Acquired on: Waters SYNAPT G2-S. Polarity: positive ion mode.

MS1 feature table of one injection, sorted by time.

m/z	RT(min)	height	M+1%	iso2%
156.076	15.69	1.7e2	-	-
342.721	15.69	1.4e2	-	-
59.061	15.69	1.6e2	-	-
143.019	15.70	1.6e2	-	-
492.281	15.71	1.7e2	-	-
331.212	15.71	2.2e2	-	-
477.262	15.72	1.8e2	-	-
279.091	15.73	2.2e2	-	-
331.213	15.74	1.5e2	-	-
171.112	15.74	2.0e2	-	-
325.210	15.75	2.5e2	-	-
279.094	15.75	2.6e2	-	-
448.258	15.75	2.3e2	-	-
199.181	15.75	1.7e2	-	-
139.124	15.75	1.6e2	-	-
447.270	15.75	1.4e2	-	-
129.102	15.75	2.0e2	-	-
317.252	15.76	1.6e2	-	-
291.134	15.77	2.2e2	-	-
301.284	15.77	1.4e2	-	-
308.709	15.77	1.5e2	-	-
230.249	15.78	1.8e2	-	-
207.149	15.78	1.3e2	-	-
240.231	15.78	2.4e2	-	-
124.025	15.78	2.0e2	-	-
325.210	15.78	1.8e2	-	-
139.123	15.80	2.2e2	-	-
308.706	15.80	1.8e2	-	-
301.289	15.80	1.5e2	-	-
317.249	15.82	1.6e2	-	-
171.150	15.82	3.0e2	-	-
175.625	15.82	1.4e2	-	-
492.279	15.84	1.9e2	-	-
514.294	15.84	1.7e2	-	-
301.285	15.85	1.8e2	-	-
167.154	15.86	2.9e2	-	-
240.231	15.87	2.3e2	-	-
156.077	15.87	1.6e2	-	-
139.123	15.88	2.3e2	-	-
446.270	15.88	2.0e2	-	-
